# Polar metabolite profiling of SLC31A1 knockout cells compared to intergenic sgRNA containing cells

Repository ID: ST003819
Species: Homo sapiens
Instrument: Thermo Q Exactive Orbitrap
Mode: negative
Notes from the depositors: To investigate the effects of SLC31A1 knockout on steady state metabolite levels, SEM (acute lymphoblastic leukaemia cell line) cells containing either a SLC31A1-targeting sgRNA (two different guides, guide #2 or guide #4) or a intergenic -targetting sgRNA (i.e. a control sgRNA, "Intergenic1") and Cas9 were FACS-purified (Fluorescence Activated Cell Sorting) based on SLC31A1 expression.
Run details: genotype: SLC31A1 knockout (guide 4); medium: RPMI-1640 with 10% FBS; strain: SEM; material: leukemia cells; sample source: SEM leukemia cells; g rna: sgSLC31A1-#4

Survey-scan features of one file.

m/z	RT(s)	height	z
118.051	531	8.1e5	-
407.064	531	7.2e5	-
297.883	531	5.3e5	-
465.069	531	5.2e5	-
308.099	531	3.8e5	-
197.977	531	3.8e5	-
323.043	531	2.3e5	-
187.061	531	2.0e5	-
198.062	531	1.9e5	-
351.074	532	1.2e6	1
418.068	532	7.7e5	-
166.054	532	7.1e5	-
197.994	532	3.7e5	-
202.044	532	2.8e5	-
393.001	532	2.1e5	-
224.020	532	1.9e5	-
87.009	533	1.6e6	-
381.084	533	1.4e6	1
163.073	533	1.3e6	-
131.035	533	7.3e5	-
154.062	533	5.8e5	-
391.088	533	5.7e5	-
197.996	533	4.6e5	-
394.080	533	4.4e5	-
242.080	533	2.7e5	-
405.084	533	2.4e5	-
327.029	533	2.3e5	-
401.094	533	2.0e5	-
176.057	533	1.9e5	-
171.006	535	1.1e6	-
295.885	535	6.9e5	-
123.061	535	5.9e5	-
280.028	535	5.8e5	-
333.083	535	5.3e5	-
318.096	535	5.2e5	-
256.096	535	4.2e5	-
420.068	535	3.8e5	-
197.022	535	3.8e5	-
195.030	535	3.2e5	-
130.051	536	1.7e6	-
